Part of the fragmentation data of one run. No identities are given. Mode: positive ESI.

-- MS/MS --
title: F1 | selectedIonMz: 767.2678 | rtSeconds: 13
m/z	int
138.054	55
168.065	43
186.077	37
204.087	89
205.090	7
261.029	10
279.038	23
305.073	17
321.051	37
354.108	53
355.106	12
366.138	27
388.110	22
406.118	11
427.078	47
427.134	31
483.104	100
484.109	12
512.201	9
520.154	9
550.163	8
603.143	62
604.143	11
610.188	20
612.181	8
621.220	11
694.743	7
757.245	7

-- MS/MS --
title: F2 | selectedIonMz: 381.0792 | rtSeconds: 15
m/z	int
138.055	5
246.065	2
381.078	100

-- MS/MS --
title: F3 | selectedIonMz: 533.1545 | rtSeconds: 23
m/z	int
155.026	3
170.031	3
182.033	16
191.038	31
200.044	26
236.054	3
242.053	5
251.061	4
261.027	9
263.059	29
264.064	2
272.065	35
273.066	3
279.041	10
280.039	3
281.070	24
302.075	3
321.048	17
322.049	2
323.082	2
332.085	6
344.087	7
353.090	36
354.093	3
362.096	100
363.062	3
363.099	10
381.066	5

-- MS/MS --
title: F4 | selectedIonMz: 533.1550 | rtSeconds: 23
m/z	int
97.029	3
152.024	3
170.032	3
182.033	19
191.038	43
200.043	23
209.047	4
219.016	3
251.061	3
254.056	4
261.027	9
263.059	25
272.065	35
273.064	3
279.038	13
281.069	27
282.068	2
321.048	14
322.052	3
323.077	3
332.091	4
344.087	11
353.092	39
354.092	4
362.096	100
363.057	3
363.099	5
381.080	4

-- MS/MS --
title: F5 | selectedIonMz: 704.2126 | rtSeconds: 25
m/z	int
145.049	3
163.060	11
272.064	2
325.114	4
353.091	4
362.096	27
363.098	3
365.105	100
366.109	7

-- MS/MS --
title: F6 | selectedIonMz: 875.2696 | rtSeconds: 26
m/z	int
353.093	4
362.097	100
363.099	9
364.098	2
533.153	11
533.658	5

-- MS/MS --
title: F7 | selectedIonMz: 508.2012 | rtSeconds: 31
m/z	int
120.080	100
121.083	4
126.052	2
131.048	5
145.044	3
149.059	6
163.058	2
166.086	50
192.043	2
204.084	2
261.025	3
365.108	6

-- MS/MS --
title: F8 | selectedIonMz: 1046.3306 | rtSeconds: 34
m/z	int
163.060	8
325.111	7
343.124	6
360.154	2
362.096	100
363.102	10
365.106	21
533.152	43
533.657	15
534.153	5

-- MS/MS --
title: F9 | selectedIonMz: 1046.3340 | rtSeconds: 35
m/z	int
163.058	7
325.113	5
326.117	4
343.120	3
353.099	3
362.097	100
363.103	10
365.107	21
533.155	44
533.659	15
534.155	6
704.225	2

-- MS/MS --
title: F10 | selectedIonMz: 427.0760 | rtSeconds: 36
m/z	int
96.044	6
116.986	8
124.991	10
136.989	6
138.113	7
169.011	6
170.997	30
177.008	9
179.017	23
182.026	6
185.010	19
192.054	7
195.020	8
201.008	8
207.017	10
219.019	16
231.015	7
237.029	25
253.824	7
261.030	64
262.033	7
263.035	6
272.064	7
279.039	100
280.045	12
297.055	11
321.052	8
365.110	11

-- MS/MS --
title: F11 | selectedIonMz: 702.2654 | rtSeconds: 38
m/z	int
91.039	3
97.028	2
127.037	4
145.050	8
163.060	39
200.044	3
263.061	5
272.063	8
281.070	10
325.112	18
332.085	2
343.125	4
353.090	23
354.097	2
362.097	100
363.097	7
365.106	21

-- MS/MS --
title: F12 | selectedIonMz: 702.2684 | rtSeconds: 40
m/z	int
127.037	4
145.049	11
163.059	24
263.062	3
272.064	13
281.071	6
321.051	3
325.115	12
343.122	2
344.084	4
353.090	15
362.097	100
363.097	6
365.107	12

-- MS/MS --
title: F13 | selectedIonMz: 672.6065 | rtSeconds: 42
m/z	int
147.026	7
182.030	12
191.038	45
200.042	9
227.054	9
251.057	14
261.026	8
263.059	24
272.066	22
274.062	10
279.037	7
281.075	13
321.050	24
325.120	9
332.103	11
333.047	9
344.082	19
353.094	23
359.016	9
362.096	100
364.124	7
365.111	7
381.067	10
393.071	8
483.101	8
528.047	7
552.126	8
622.035	14

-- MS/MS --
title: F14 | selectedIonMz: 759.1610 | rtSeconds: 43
m/z	int
261.028	37
274.091	7
279.039	62
287.974	8
295.013	8
303.993	6
321.055	39
323.054	6
349.012	6
350.148	6
365.105	10
366.110	6
369.019	6
370.075	6
380.064	6
393.070	15
394.081	7
417.047	41
419.051	12
435.056	34
436.061	14
437.057	24
483.102	100
484.104	15
543.114	12
601.585	8
603.143	68
604.145	17

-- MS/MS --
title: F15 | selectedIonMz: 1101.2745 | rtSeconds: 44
m/z	int
297.054	7
321.040	10
352.960	7
365.109	11
417.055	11
418.052	8
419.049	8
435.056	31
437.057	12
439.521	8
468.045	7
483.103	36
519.654	8
522.105	8
543.124	13
560.610	9
603.143	100
604.145	7
605.139	7
626.663	7
633.098	8
666.082	7
723.177	7
753.138	9
759.162	48
760.161	16
761.160	11
763.765	7

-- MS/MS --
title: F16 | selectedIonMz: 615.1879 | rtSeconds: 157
m/z	int
120.077	6
274.017	5
279.085	6
284.063	4
301.070	19
337.105	100
338.104	15
354.986	5
369.018	6
380.909	5
417.266	5
458.414	6
466.180	5
474.534	5
478.207	5
483.913	5
486.968	4
488.997	5
522.563	5

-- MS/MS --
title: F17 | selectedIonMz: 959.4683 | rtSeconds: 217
m/z	int
86.099	5
183.150	22
187.139	8
189.122	8
190.124	5
211.146	30
286.176	100
287.177	27
288.190	5
302.171	5
337.108	5
495.243	5
528.744	5
622.027	6
673.306	6
715.981	5
716.281	4
763.838	7
787.615	5
787.865	6
804.869	6
847.153	5
858.910	6
859.718	7
863.142	5
887.659	5
887.916	6
888.912	5

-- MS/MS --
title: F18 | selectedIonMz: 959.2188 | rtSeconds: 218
m/z	int
87.105	5
135.009	6
183.148	24
183.198	6
189.122	23
211.145	36
240.138	6
258.114	7
286.177	100
287.178	34
337.110	5
385.245	8
605.301	6
629.341	6
666.982	6
708.414	5
759.599	7
818.879	5
830.152	6
831.110	5
835.365	7
858.404	13
858.654	8
858.822	6
858.900	10
859.385	5
878.902	6
879.663	8

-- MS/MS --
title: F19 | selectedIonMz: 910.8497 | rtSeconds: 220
m/z	int
120.080	10
169.192	4
183.146	16
184.057	4
189.122	6
211.143	29
212.149	5
219.116	5
233.164	30
261.163	22
286.175	100
287.180	18
288.180	4
332.193	9
444.911	5
482.900	4
590.287	5
614.323	5
701.427	5
755.375	5
804.775	5
807.788	5
811.703	5
830.403	5
850.731	4
854.228	5
898.467	5
904.750	5

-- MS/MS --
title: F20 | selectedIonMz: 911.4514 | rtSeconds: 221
m/z	int
86.094	4
120.080	9
129.100	8
183.147	33
189.124	8
201.088	5
211.143	12
233.163	27
234.171	4
240.135	4
261.156	8
268.160	4
270.170	3
286.175	100
287.180	16
288.182	3
310.213	5
385.237	7
395.208	5
544.281	4
596.423	3
622.021	6
691.780	3
786.867	4
788.167	6
834.211	3
834.353	5

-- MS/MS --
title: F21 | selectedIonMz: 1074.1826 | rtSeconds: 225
m/z	int
139.053	6
183.148	14
185.124	7
211.143	14
217.079	12
259.087	6
286.175	100
286.212	9
287.188	12
288.200	7
302.079	7
302.161	7
421.254	6
428.252	6
569.791	8
583.916	6
650.167	7
712.988	7
772.040	6
774.665	11
776.402	6
830.144	6
940.089	8
946.092	8
978.785	15
979.112	10
979.456	12
1049.484	6

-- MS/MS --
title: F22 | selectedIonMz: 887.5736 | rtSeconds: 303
m/z	int
86.095	31
110.070	26
183.147	38
198.123	25
209.091	15
211.142	27
217.134	13
226.118	100
226.149	13
227.100	22
243.144	13
245.128	34
261.128	16
323.174	26
354.173	14
355.186	18
356.194	13
367.243	18
436.254	30
453.234	14
465.212	12
500.276	14
519.266	19
552.307	13
566.317	16
596.385	13
598.314	21
716.366	25

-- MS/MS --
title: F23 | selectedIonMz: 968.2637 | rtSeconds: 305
m/z	int
115.085	25
120.085	13
136.073	13
169.132	14
183.148	30
197.130	17
198.125	32
211.144	41
218.137	12
226.119	100
261.122	11
323.175	14
327.161	12
340.169	16
367.229	16
410.232	12
453.249	18
459.226	11
465.205	13
470.243	20
507.217	18
549.306	14
578.292	19
598.308	14
624.364	14
663.412	15
677.409	11
834.789	11

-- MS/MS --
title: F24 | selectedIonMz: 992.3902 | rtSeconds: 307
m/z	int
110.073	18
115.088	19
169.133	16
183.147	39
197.128	32
211.142	47
212.145	20
217.137	31
226.118	100
227.123	21
280.161	19
309.156	24
323.168	37
354.180	35
415.256	15
436.258	36
440.256	18
453.249	17
507.216	17
511.285	30
512.288	16
598.299	21
624.367	28
640.388	22
697.393	18
698.368	19
740.058	15
923.486	17

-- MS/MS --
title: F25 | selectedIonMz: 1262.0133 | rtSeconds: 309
m/z	int
155.121	16
169.132	26
183.146	15
197.126	33
198.122	16
203.119	50
211.144	23
226.118	100
231.116	31
260.104	18
310.215	17
323.170	19
339.197	22
408.257	17
436.255	66
438.308	24
440.255	20
470.246	18
487.271	18
507.226	19
511.285	17
598.295	30
624.375	32
697.387	25
946.537	21
1059.619	23
1066.632	19
1143.658	17

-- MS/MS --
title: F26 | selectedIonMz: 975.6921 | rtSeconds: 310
m/z	int
110.070	19
155.117	37
169.132	24
183.148	51
197.127	27
198.125	19
203.121	40
205.117	17
211.143	49
212.144	15
217.132	20
226.117	100
226.151	21
231.115	19
310.215	15
323.171	33
327.165	24
339.200	15
354.176	36
436.255	24
438.306	15
507.227	20
511.288	22
533.306	16
598.309	15
624.369	32
697.369	16
836.521	21

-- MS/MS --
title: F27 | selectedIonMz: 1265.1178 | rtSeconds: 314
m/z	int
155.116	21
169.133	26
183.147	55
203.123	47
211.139	44
226.118	100
226.155	22
227.118	19
231.118	22
323.172	47
328.170	19
342.182	19
354.179	27
388.163	23
409.274	19
427.237	25
436.258	34
470.251	19
507.228	27
511.287	26
525.341	18
533.307	18
624.373	18
697.376	21
836.526	18
946.526	19
1059.613	20
1143.642	23

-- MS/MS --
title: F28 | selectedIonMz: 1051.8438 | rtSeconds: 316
m/z	int
155.117	28
169.134	14
183.149	37
197.126	25
198.121	16
203.122	47
205.119	15
211.141	32
226.118	100
226.152	13
231.116	20
257.126	13
309.153	14
323.171	21
354.178	31
408.262	15
422.240	16
436.255	40
453.246	18
470.249	20
507.222	16
511.286	17
525.334	13
598.306	19
624.375	22
697.366	18
862.472	13
946.535	16

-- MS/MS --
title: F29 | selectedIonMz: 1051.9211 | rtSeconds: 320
m/z	int
101.069	14
155.119	30
169.096	13
183.149	41
197.127	15
203.122	21
211.142	58
226.118	100
228.131	15
231.116	13
323.172	27
325.187	13
339.206	17
354.179	20
408.261	14
436.253	30
438.303	15
448.221	20
453.234	14
470.240	29
511.284	28
570.298	14
598.311	19
604.835	13
624.372	18
697.363	21
836.536	13
862.485	14

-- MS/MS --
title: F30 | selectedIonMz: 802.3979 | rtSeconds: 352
m/z	int
123.115	3
163.033	5
182.026	4
184.071	5
218.014	4
220.036	34
250.056	5
268.052	6
286.066	3
337.273	100
338.275	12
339.277	7
350.144	3
368.158	3
372.695	3
402.998	5
406.150	5
481.021	5
484.983	3
538.287	3
556.311	8
616.377	3
622.992	5
632.439	3
640.177	3
650.094	4
766.378	4
781.660	4

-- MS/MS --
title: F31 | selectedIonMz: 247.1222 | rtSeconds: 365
m/z	int
135.078	35
141.025	45
142.024	42
146.060	38
153.001	39
170.981	50
175.025	46
178.068	33
193.082	51
199.101	38
211.066	37
211.109	100
214.088	37
214.129	38
229.116	91
231.085	38

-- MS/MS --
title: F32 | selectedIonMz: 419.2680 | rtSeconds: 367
m/z	int
211.099	10
229.111	15
247.121	63
248.124	7
265.132	100
266.134	14
267.134	3
283.142	18
401.256	2
419.265	6

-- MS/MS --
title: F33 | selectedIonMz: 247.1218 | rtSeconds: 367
m/z	int
84.961	8
113.010	11
146.996	8
178.095	12
195.119	16
205.003	9
211.101	24
229.110	39
230.107	8
230.126	8
247.123	100

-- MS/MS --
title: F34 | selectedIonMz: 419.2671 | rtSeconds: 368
m/z	int
211.099	14
212.105	2
229.111	19
230.116	2
247.122	58
248.126	6
265.132	100
266.135	10
283.145	10
284.146	2
383.244	2
401.248	2
419.266	3

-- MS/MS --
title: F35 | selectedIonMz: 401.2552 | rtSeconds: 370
m/z	int
164.040	5
167.996	6
184.076	9
188.952	6
213.129	11
220.085	6
225.123	5
228.943	6
229.114	18
231.972	6
239.948	5
247.122	48
248.125	11
249.153	10
250.151	8
265.132	100
266.131	13
267.136	8
268.098	6
283.071	5
283.140	7
288.198	5
291.171	5
307.141	6
309.179	5
343.116	5
345.202	5
381.141	5

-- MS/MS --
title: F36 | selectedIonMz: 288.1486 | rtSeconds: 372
m/z	int
84.958	5
107.085	6
116.970	5
121.061	6
128.982	4
130.999	6
139.076	4
146.097	4
146.995	4
155.001	4
167.148	5
173.081	4
179.067	4
184.071	4
190.959	6
200.142	5
211.096	15
212.140	4
214.159	5
216.106	4
228.106	5
229.108	15
238.016	4
247.120	40
265.129	100
266.139	8
274.024	5
283.142	7

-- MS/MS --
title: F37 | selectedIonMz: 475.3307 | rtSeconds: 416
m/z	int
239.130	12
257.141	15
275.153	100
276.154	8
293.164	30
294.163	5
311.174	5

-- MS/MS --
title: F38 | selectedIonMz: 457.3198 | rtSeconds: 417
m/z	int
239.132	13
257.142	25
258.146	3
275.152	100
276.156	11
277.185	8
293.163	47
294.167	5
311.174	7

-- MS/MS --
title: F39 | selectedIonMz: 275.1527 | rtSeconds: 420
m/z	int
119.082	2
123.007	2
149.021	2
165.012	3
165.039	2
175.025	2
176.976	2
179.041	2
200.040	2
217.160	2
219.152	2
221.038	2
233.104	2
238.902	2
239.134	23
240.140	3
243.129	2
257.142	29
258.148	4
275.152	100

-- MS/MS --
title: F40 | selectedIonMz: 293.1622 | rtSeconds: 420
m/z	int
151.075	3
155.047	3
175.111	3
227.128	4
239.133	17
240.133	5
250.112	2
255.009	4
257.144	44
258.147	12
259.142	3
273.183	3
275.153	100
275.254	3
276.158	22
276.313	3
277.156	3
278.177	5
279.140	3
293.164	46

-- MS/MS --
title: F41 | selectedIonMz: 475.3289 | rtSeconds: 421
m/z	int
104.118	4
160.993	2
186.099	2
217.156	2
229.073	2
239.130	17
239.234	2
240.135	3
257.145	19
258.142	3
275.153	100
275.283	3
276.160	11
280.187	2
291.128	6
293.163	54
294.164	4
298.167	4
311.177	4
331.212	2
337.224	3
347.086	2
357.141	3
373.144	2
391.990	2
421.049	3
457.319	4
475.327	2

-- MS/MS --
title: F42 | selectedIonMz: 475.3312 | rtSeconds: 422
m/z	int
220.977	2
221.113	2
239.135	12
240.133	2
241.019	2
257.145	27
271.100	4
275.154	100
276.153	13
280.037	2
293.162	31
294.170	4
297.154	3
298.172	2
311.171	9
316.199	2
318.986	2
335.183	2
419.164	4
439.352	2
457.324	3

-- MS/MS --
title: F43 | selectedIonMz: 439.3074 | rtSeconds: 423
m/z	int
134.973	5
145.014	4
170.986	4
183.172	4
183.849	5
193.007	5
196.117	5
198.042	4
206.075	4
215.947	7
218.981	5
237.029	5
239.131	32
242.991	5
246.150	4
257.140	35
269.066	4
275.153	100
276.156	13
277.159	7
281.098	5
293.160	50
294.161	5
298.210	5
311.173	5
371.217	5
377.108	5
388.118	5

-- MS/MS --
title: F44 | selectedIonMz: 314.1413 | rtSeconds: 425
m/z	int
105.033	32
112.972	8
148.971	12
149.058	23
161.070	7
163.113	7
164.003	8
167.021	9
169.020	9
183.138	7
189.000	9
212.061	6
239.129	16
243.220	9
250.072	7
252.138	7
257.142	38
258.157	7
271.101	10
273.115	12
275.153	100
275.198	8
276.150	11
277.182	7
291.116	7
293.165	36
297.152	7
297.240	7

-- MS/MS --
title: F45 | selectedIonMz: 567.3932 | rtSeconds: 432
m/z	int
146.978	4
149.017	3
154.938	4
191.044	4
202.963	5
265.147	8
267.159	18
268.172	4
283.159	19
285.173	22
285.240	7
286.181	12
297.150	4
301.169	52
301.206	6
302.169	17
303.185	100
304.186	13
321.193	27
322.197	6
323.733	4
339.201	8
341.211	6
357.235	5
359.212	7
365.700	3
422.830	4
567.390	25

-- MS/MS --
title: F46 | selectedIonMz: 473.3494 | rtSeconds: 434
m/z	int
112.029	26
131.002	11
149.011	22
167.021	30
211.207	15
212.214	6
217.127	54
223.049	72
226.136	11
241.055	8
267.163	12
268.172	5
285.171	25
285.243	14
286.175	5
303.185	100
304.187	17
305.189	6
321.196	17
322.228	52
322.726	14
323.229	9
329.199	5
359.210	84
360.218	9
377.222	45
378.226	9
473.352	9

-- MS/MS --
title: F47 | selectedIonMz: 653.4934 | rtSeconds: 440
m/z	int
150.089	9
163.024	4
194.111	7
223.130	4
224.059	5
255.158	5
258.977	4
280.086	4
293.191	6
300.164	5
303.183	6
303.219	4
315.137	4
325.234	100
325.314	4
326.241	26
327.238	9
335.229	4
335.363	5
337.101	6
337.127	5
338.105	6
341.196	4
351.249	74
352.255	25
441.147	4
442.237	4
622.026	5

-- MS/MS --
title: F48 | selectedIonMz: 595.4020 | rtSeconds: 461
m/z	int
301.197	5
317.179	85
318.183	13
319.185	2
335.189	100
336.190	22
337.198	3
353.200	2

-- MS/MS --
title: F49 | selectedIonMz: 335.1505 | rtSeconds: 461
m/z	int
128.984	18
131.000	24
134.991	13
140.986	39
143.006	14
146.992	14
148.984	15
149.063	12
153.991	20
157.016	15
167.003	13
170.994	19
172.992	33
174.987	49
175.008	13
185.013	32
189.005	53
193.027	14
199.027	13
203.019	26
257.097	12
259.131	13
281.093	17
317.179	100
318.199	17
329.118	12
331.135	13
333.155	28

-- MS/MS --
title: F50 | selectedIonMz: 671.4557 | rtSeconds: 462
m/z	int
146.979	2
168.983	2
317.178	65
318.182	11
319.197	6
319.224	5
335.188	100
336.196	13
336.898	2
337.204	38
338.208	8
353.195	4
355.219	5
356.210	2
357.149	4
358.201	2
370.225	3
393.223	5
507.372	2
668.410	3

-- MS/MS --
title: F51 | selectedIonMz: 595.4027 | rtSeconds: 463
m/z	int
317.178	78
318.183	17
319.166	5
319.210	4
335.190	100
336.193	21
337.192	4
353.201	4
358.209	3

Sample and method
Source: Homo sapiens
Instrument: maXis
Method: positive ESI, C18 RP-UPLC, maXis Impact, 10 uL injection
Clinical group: healthy
Extract: methanol-water (4:1)
Material: breast milk
Accession: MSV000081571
